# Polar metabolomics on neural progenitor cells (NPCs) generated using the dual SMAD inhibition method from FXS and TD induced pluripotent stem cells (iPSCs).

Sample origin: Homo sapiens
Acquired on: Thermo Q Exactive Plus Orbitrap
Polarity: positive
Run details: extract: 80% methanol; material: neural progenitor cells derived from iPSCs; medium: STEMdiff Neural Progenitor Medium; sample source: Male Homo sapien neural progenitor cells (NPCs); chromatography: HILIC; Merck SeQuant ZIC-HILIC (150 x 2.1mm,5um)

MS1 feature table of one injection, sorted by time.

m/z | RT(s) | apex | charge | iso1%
142.061 | 585 | 4.5e4 | - | -
362.211 | 585 | 4.0e4 | - | -
81.070 | 585 | 3.7e4 | - | -
278.910 | 586 | 2.0e5 | - | -
277.103 | 586 | 1.8e5 | - | -
104.096 | 586 | 1.2e5 | - | -
262.907 | 586 | 9.0e4 | - | -
394.091 | 586 | 8.2e4 | - | -
436.342 | 586 | 4.6e4 | - | -
101.035 | 586 | 4.4e4 | - | -
205.082 | 587 | 2.7e5 | - | -
380.858 | 587 | 1.7e5 | - | -
149.060 | 587 | 1.6e5 | - | -
418.843 | 587 | 6.9e4 | - | -
300.891 | 587 | 5.4e4 | - | -
150.091 | 587 | 5.4e4 | - | -
172.146 | 587 | 4.9e4 | - | -
168.077 | 587 | 4.2e4 | - | -
313.029 | 589 | 8.4e4 | - | -
377.229 | 589 | 5.5e4 | - | -
296.097 | 589 | 4.7e4 | - | -
273.037 | 590 | 2.3e5 | - | -
336.105 | 590 | 1.1e5 | - | -
129.055 | 590 | 6.9e4 | - | -
187.108 | 590 | 4.9e4 | - | -
210.149 | 590 | 4.9e4 | - | -
200.128 | 590 | 4.6e4 | - | -
139.075 | 590 | 4.2e4 | - | -
220.009 | 592 | 3.2e5 | - | -
461.188 | 592 | 1.5e5 | - | -
747.908 | 592 | 9.3e4 | - | -
291.119 | 592 | 7.3e4 | - | -
304.161 | 592 | 7.2e4 | - | -
355.971 | 592 | 7.0e4 | - | -
157.170 | 592 | 5.1e4 | - | -
104.112 | 593 | 1.0e5 | - | -
106.112 | 593 | 8.9e4 | - | -
276.005 | 593 | 7.0e4 | - | -
649.932 | 593 | 5.7e4 | - | -
104.073 | 593 | 5.1e4 | - | -
199.169 | 593 | 4.8e4 | - | -
122.097 | 593 | 4.3e4 | - | -
122.060 | 593 | 3.7e4 | - | -
222.116 | 595 | 5.5e5 | - | -
627.949 | 595 | 5.0e5 | 1 | 28
705.023 | 595 | 1.1e5 | - | -
214.099 | 595 | 1.1e5 | - | -
104.119 | 595 | 7.5e4 | - | -
649.021 | 595 | 6.7e4 | - | -
213.094 | 595 | 6.2e4 | - | -
170.092 | 595 | 6.0e4 | - | -
181.001 | 595 | 5.9e4 | - | -
104.114 | 595 | 5.9e4 | - | -
159.109 | 595 | 3.8e4 | - | -
90.092 | 596 | 6.1e5 | - | -
725.926 | 596 | 2.6e5 | 1 | 26
553.061 | 596 | 1.5e5 | - | -
612.120 | 596 | 1.1e5 | - | -
912.004 | 596 | 1.1e5 | - | -
546.999 | 596 | 9.2e4 | - | -
298.114 | 596 | 8.4e4 | - | -
551.953 | 596 | 7.9e4 | - | -
257.153 | 596 | 7.2e4 | - | -
190.050 | 596 | 5.7e4 | - | -
186.008 | 596 | 4.0e4 | - | -
262.050 | 597 | 3.0e5 | - | -
567.969 | 597 | 1.6e5 | - | -
97.029 | 597 | 1.6e5 | - | -
359.085 | 597 | 1.4e5 | - | -
428.275 | 597 | 1.2e5 | - | -
424.192 | 597 | 8.1e4 | - | -
545.958 | 597 | 4.8e4 | - | -
337.171 | 599 | 6.2e5 | 1 | 13
589.044 | 599 | 4.2e5 | 1 | 20
176.038 | 599 | 2.4e5 | - | -
388.181 | 599 | 1.7e5 | - | -
567.062 | 599 | 1.2e5 | - | -
348.140 | 599 | 1.2e5 | - | -
348.070 | 599 | 7.7e4 | - | -
212.085 | 599 | 6.9e4 | - | -
647.935 | 599 | 6.7e4 | - | -
290.146 | 599 | 5.2e4 | - | -
298.059 | 599 | 5.1e4 | - | -
313.175 | 599 | 4.6e4 | - | -
191.066 | 600 | 5.1e5 | - | -
706.082 | 600 | 2.0e5 | - | -
618.323 | 600 | 1.6e5 | - | -
426.991 | 600 | 1.6e5 | - | -
611.026 | 600 | 1.1e5 | - | -
618.449 | 600 | 9.1e4 | - | -
450.067 | 600 | 8.2e4 | - | -
130.123 | 600 | 4.9e4 | - | -
267.159 | 600 | 4.4e4 | - | -
144.048 | 602 | 5.9e5 | - | -
617.947 | 602 | 4.2e5 | - | -
366.096 | 602 | 2.9e5 | - | -
139.098 | 602 | 1.5e5 | - | -
309.165 | 602 | 1.4e5 | - | -
311.090 | 602 | 1.2e5 | - | -
123.075 | 602 | 1.1e5 | - | -
706.511 | 602 | 1.1e5 | - | -
398.068 | 602 | 9.2e4 | - | -
169.097 | 602 | 5.5e4 | - | -
82.066 | 602 | 5.0e4 | - | -
159.100 | 602 | 4.9e4 | - | -
81.070 | 602 | 4.9e4 | - | -
188.129 | 602 | 4.5e4 | - | -
101.035 | 602 | 4.3e4 | - | -
105.111 | 603 | 6.6e5 | - | -
529.987 | 603 | 3.3e5 | - | -
319.113 | 603 | 2.8e5 | - | -
364.171 | 603 | 2.4e5 | - | -
274.014 | 603 | 9.7e4 | - | -
313.112 | 603 | 8.7e4 | - | -
176.143 | 603 | 7.6e4 | - | -
589.951 | 603 | 6.2e4 | - | -
120.056 | 603 | 5.4e4 | - | -
213.048 | 603 | 5.4e4 | - | -
560.470 | 603 | 3.9e4 | - | -
364.065 | 605 | 2.2e5 | - | -
617.696 | 605 | 1.5e5 | - | -
163.098 | 605 | 1.2e5 | - | -
538.083 | 605 | 1.2e5 | - | -
316.894 | 605 | 4.4e4 | - | -
303.047 | 606 | 1.8e5 | - | -
705.938 | 606 | 1.4e5 | - | -
706.225 | 606 | 1.3e5 | - | -
266.109 | 606 | 6.1e4 | - | -
436.866 | 606 | 5.9e4 | - | -
343.040 | 606 | 5.9e4 | - | -
618.073 | 607 | 2.9e5 | - | -
134.045 | 607 | 2.6e5 | - | -
177.051 | 607 | 2.6e5 | - | -
205.118 | 607 | 1.0e5 | - | -
135.081 | 607 | 6.4e4 | - | -
306.094 | 609 | 2.8e5 | - | -
199.033 | 609 | 1.1e5 | - | -
333.058 | 609 | 9.4e4 | - | -
89.060 | 609 | 7.9e4 | - | -
414.162 | 609 | 7.9e4 | - | -
298.993 | 609 | 5.1e4 | - | -
200.128 | 609 | 4.6e4 | - | -
183.975 | 609 | 4.3e4 | - | -
201.123 | 609 | 4.2e4 | - | -
365.105 | 609 | 4.2e4 | - | -
127.039 | 610 | 4.7e5 | - | -
225.016 | 610 | 4.2e5 | - | -
261.037 | 610 | 3.3e5 | - | -
98.985 | 610 | 3.2e5 | - | -
617.822 | 610 | 2.9e5 | - | -
207.005 | 610 | 2.2e5 | - | -
618.198 | 610 | 2.0e5 | - | -
278.063 | 610 | 1.7e5 | - | -
305.001 | 610 | 8.7e4 | - | -
140.011 | 610 | 8.4e4 | - | -
226.123 | 610 | 4.5e4 | - | -
114.128 | 610 | 4.5e4 | - | -
129.139 | 610 | 3.6e4 | - | -
243.026 | 612 | 2.8e5 | - | -
744.082 | 612 | 1.8e5 | 1 | 23
109.029 | 612 | 1.0e5 | - | -
375.115 | 612 | 1.0e5 | - | -
681.211 | 612 | 9.6e4 | - | -
400.146 | 612 | 6.4e4 | - | -
205.004 | 612 | 6.3e4 | - | -
168.077 | 612 | 6.1e4 | - | -
681.068 | 612 | 5.7e4 | - | -
153.066 | 612 | 5.0e4 | - | -
168.066 | 612 | 4.9e4 | - | -
278.211 | 612 | 4.8e4 | - | -
681.354 | 613 | 8.5e4 | - | -
99.044 | 613 | 5.8e4 | - | -
188.092 | 613 | 5.1e4 | - | -
121.076 | 613 | 4.6e4 | - | -
427.095 | 615 | 1.5e5 | - | -
391.182 | 615 | 9.5e4 | - | -
587.110 | 615 | 8.2e4 | - | -
475.203 | 615 | 6.9e4 | - | -
377.229 | 615 | 5.3e4 | - | -
96.056 | 615 | 5.1e4 | - | -
232.170 | 615 | 5.0e4 | - | -
225.196 | 615 | 4.8e4 | - | -
269.077 | 616 | 3.4e5 | - | -
241.082 | 616 | 3.0e5 | - | -
349.062 | 616 | 2.6e5 | - | -
447.039 | 616 | 2.3e5 | - | -
408.161 | 616 | 1.7e5 | - | -
88.040 | 616 | 1.1e5 | - | -
136.039 | 616 | 9.9e4 | - | -
368.093 | 616 | 7.8e4 | - | -
647.143 | 616 | 7.2e4 | - | -
446.117 | 616 | 7.1e4 | - | -
181.097 | 616 | 4.8e4 | - | -
447.025 | 616 | 4.7e4 | - | -
137.065 | 616 | 4.5e4 | - | -
277.103 | 617 | 5.2e5 | 1 | 12
102.055 | 617 | 4.3e5 | - | -
158.045 | 617 | 3.8e5 | - | -
263.087 | 617 | 3.3e5 | - | -
245.077 | 617 | 1.3e5 | - | -
609.189 | 617 | 1.3e5 | - | -
70.130 | 617 | 1.2e5 | - | -
392.166 | 617 | 1.1e5 | - | -
523.021 | 617 | 1.1e5 | - | -
545.004 | 617 | 8.5e4 | - | -
76.274 | 617 | 7.4e4 | - | -
243.074 | 617 | 6.5e4 | - | -
469.021 | 617 | 6.3e4 | - | -
123.081 | 617 | 5.9e4 | - | -
87.538 | 617 | 5.9e4 | - | -
195.076 | 617 | 5.7e4 | - | -
97.065 | 617 | 5.2e4 | - | -
365.036 | 617 | 4.5e4 | - | -
83.050 | 617 | 3.8e4 | - | -
378.187 | 619 | 2.1e5 | - | -
404.203 | 619 | 1.3e5 | - | -
366.150 | 619 | 1.3e5 | - | -
425.044 | 619 | 1.1e5 | - | -
107.071 | 619 | 7.2e4 | - | -
420.161 | 619 | 6.1e4 | - | -
193.108 | 619 | 5.3e4 | - | -
115.050 | 619 | 5.2e4 | - | -
228.196 | 619 | 5.0e4 | - | -
105.045 | 619 | 4.9e4 | - | -
127.050 | 619 | 4.9e4 | - | -
227.201 | 619 | 4.7e4 | - | -
174.112 | 619 | 4.5e4 | - | -
509.155 | 620 | 7.9e4 | - | -
165.077 | 620 | 5.0e4 | - | -
256.928 | 622 | 5.4e4 | - | -
208.982 | 622 | 4.8e4 | - | -
436.866 | 623 | 5.8e4 | - | -
164.107 | 623 | 4.5e4 | - | -
138.091 | 623 | 4.5e4 | - | -
284.295 | 623 | 4.5e4 | - | -
120.056 | 623 | 4.3e4 | - | -
82.066 | 623 | 4.0e4 | - | -
262.139 | 625 | 2.3e5 | - | -
218.984 | 625 | 1.4e5 | - | -
183.975 | 625 | 6.9e4 | - | -
217.950 | 625 | 6.8e4 | - | -
146.118 | 625 | 5.0e4 | - | -
358.876 | 625 | 4.8e4 | - | -
254.939 | 625 | 3.7e4 | - | -
291.082 | 626 | 4.6e5 | 1 | 12
290.146 | 626 | 2.3e5 | - | -
313.064 | 626 | 2.2e5 | - | -
134.045 | 626 | 2.2e5 | - | -
139.050 | 626 | 4.9e4 | - | -
137.107 | 626 | 4.2e4 | - | -
142.142 | 626 | 3.7e4 | - | -
395.086 | 627 | 5.2e5 | 1 | 14
621.067 | 627 | 1.4e5 | - | -
249.072 | 627 | 1.0e5 | - | -
290.098 | 627 | 5.7e4 | - | -
164.008 | 627 | 5.6e4 | - | -
280.984 | 627 | 5.5e4 | - | -
329.038 | 627 | 5.3e4 | - | -
87.100 | 627 | 5.1e4 | - | -
143.118 | 627 | 4.6e4 | - | -
440.825 | 627 | 4.4e4 | - | -
278.881 | 627 | 4.4e4 | - | -
708.511 | 627 | 4.3e4 | - | -
710.220 | 629 | 5.6e5 | - | -
710.363 | 629 | 3.4e5 | - | -
828.088 | 629 | 2.8e5 | 3 | 80
709.647 | 629 | 2.7e5 | - | -
621.569 | 629 | 2.4e5 | - | -
621.193 | 629 | 2.2e5 | - | -
379.916 | 629 | 1.2e5 | - | -
458.848 | 629 | 5.7e4 | - | -
484.276 | 629 | 5.6e4 | - | -
259.957 | 629 | 4.8e4 | - | -
114.128 | 629 | 4.6e4 | - | -
168.102 | 629 | 4.1e4 | - | -
621.318 | 630 | 3.0e5 | - | -
262.907 | 630 | 2.2e5 | - | -
300.892 | 630 | 1.8e5 | - | -
300.983 | 630 | 1.7e5 | - | -
220.925 | 630 | 1.5e5 | - | -
380.858 | 630 | 1.5e5 | - | -
621.820 | 630 | 9.4e4 | - | -
199.108 | 630 | 5.4e4 | - | -
168.077 | 630 | 5.4e4 | - | -
244.033 | 630 | 4.5e4 | - | -
456.840 | 630 | 4.0e4 | - | -
399.890 | 630 | 4.0e4 | - | -
124.938 | 630 | 3.4e4 | - | -
709.791 | 632 | 4.7e5 | 1 | 16
710.506 | 632 | 1.8e5 | - | -
340.081 | 632 | 1.4e5 | - | -
322.965 | 632 | 5.7e4 | - | -
204.007 | 632 | 4.9e4 | - | -
130.123 | 632 | 4.4e4 | - | -
382.865 | 632 | 4.3e4 | - | -
213.185 | 632 | 3.7e4 | - | -
827.921 | 633 | 2.3e5 | 3 | 122
164.930 | 633 | 1.5e5 | - | -
621.694 | 633 | 1.2e5 | - | -
621.944 | 633 | 8.2e4 | - | -
223.955 | 633 | 6.4e4 | - | -
303.921 | 633 | 6.2e4 | - | -
242.999 | 633 | 6.0e4 | - | -
297.916 | 633 | 4.6e4 | - | -
241.180 | 633 | 3.5e4 | - | -
710.077 | 635 | 6.6e5 | - | -
621.443 | 635 | 3.3e5 | - | -
710.650 | 635 | 1.2e5 | - | -
827.754 | 635 | 9.4e4 | - | -
205.004 | 635 | 6.5e4 | - | -
205.086 | 635 | 5.9e4 | - | -
281.939 | 635 | 5.6e4 | - | -
124.112 | 635 | 5.0e4 | - | -
192.033 | 635 | 4.9e4 | - | -
203.007 | 636 | 4.5e5 | - | -
260.020 | 636 | 8.8e4 | - | -
993.704 | 636 | 7.7e4 | - | -
158.922 | 636 | 6.7e4 | - | -
993.302 | 636 | 4.6e4 | - | -
389.345 | 636 | 3.6e4 | - | -
257.006 | 638 | 6.2e4 | - | -
135.081 | 638 | 4.6e4 | - | -
267.159 | 638 | 4.4e4 | - | -
168.138 | 638 | 4.0e4 | - | -
330.073 | 639 | 2.4e5 | - | -
150.103 | 639 | 4.8e4 | - | -
188.092 | 639 | 4.8e4 | - | -
186.008 | 639 | 4.3e4 | - | -
440.187 | 640 | 1.4e5 | - | -
382.182 | 640 | 1.1e5 | - | -
408.272 | 640 | 7.9e4 | - | -
362.211 | 640 | 5.0e4 | - | -
236.149 | 640 | 4.7e4 | - | -
120.056 | 640 | 4.2e4 | - | -
144.077 | 640 | 3.9e4 | - | -
147.055 | 640 | 3.8e4 | - | -
166.123 | 640 | 3.4e4 | - | -
206.152 | 642 | 2.4e5 | 2 | 24
167.082 | 642 | 5.2e4 | - | -
284.961 | 642 | 5.0e4 | - | -
227.200 | 642 | 4.6e4 | - | -
241.216 | 642 | 4.5e4 | - | -
185.154 | 642 | 4.0e4 | - | -
400.244 | 642 | 3.8e4 | - | -
277.103 | 643 | 5.7e5 | 1 | 11
248.076 | 643 | 3.6e5 | - | -
454.203 | 643 | 2.6e5 | - | -
444.031 | 643 | 1.8e5 | - | -
293.134 | 643 | 1.0e5 | - | -
590.090 | 643 | 1.0e5 | - | -
270.058 | 643 | 6.2e4 | - | -
300.217 | 643 | 5.7e4 | - | -
183.149 | 643 | 4.3e4 | - | -
186.077 | 643 | 3.9e4 | - | -
259.092 | 645 | 1.9e5 | - | -
657.149 | 645 | 1.0e5 | - | -
70.571 | 645 | 1.0e5 | - | -
320.109 | 645 | 9.4e4 | - | -
210.149 | 645 | 5.0e4 | - | -
399.144 | 645 | 4.7e4 | - | -
197.129 | 645 | 4.6e4 | - | -
111.044 | 645 | 4.5e4 | - | -
152.107 | 645 | 3.8e4 | - | -
271.227 | 645 | 3.6e4 | - | -
309.165 | 646 | 6.3e5 | 1 | 12
669.079 | 646 | 3.6e5 | 1 | 31
657.122 | 646 | 2.1e5 | 1 | 23
651.115 | 646 | 2.1e5 | 1 | 34
308.082 | 646 | 1.9e5 | 2 | 30
146.165 | 646 | 1.8e5 | - | -
484.117 | 646 | 1.4e5 | - | -
250.051 | 646 | 1.0e5 | - | -
285.069 | 646 | 9.9e4 | - | -
213.094 | 646 | 6.2e4 | - | -
121.076 | 646 | 4.7e4 | - | -
241.179 | 646 | 4.5e4 | - | -
194.154 | 646 | 4.4e4 | - | -
191.093 | 646 | 3.9e4 | - | -
122.060 | 646 | 3.5e4 | - | -
153.066 | 646 | 3.4e4 | - | -
188.176 | 648 | 1.3e5 | - | -
733.106 | 648 | 1.2e5 | - | -
141.091 | 648 | 5.6e4 | - | -
258.110 | 648 | 5.0e4 | - | -
290.269 | 648 | 3.6e4 | - | -
88.096 | 649 | 4.3e4 | - | -
135.067 | 649 | 3.8e4 | - | -
245.077 | 650 | 2.8e5 | - | -
711.126 | 650 | 9.2e4 | - | -
287.027 | 650 | 8.9e4 | - | -
215.154 | 650 | 8.5e4 | - | -
212.105 | 650 | 5.7e4 | - | -
123.081 | 650 | 5.0e4 | - | -
134.045 | 650 | 4.6e4 | - | -
150.091 | 650 | 4.4e4 | - | -
164.128 | 650 | 3.6e4 | - | -
286.958 | 650 | 3.4e4 | - | -
271.053 | 652 | 5.5e5 | 1 | 9
231.061 | 652 | 9.7e4 | - | -
388.181 | 652 | 8.4e4 | - | -
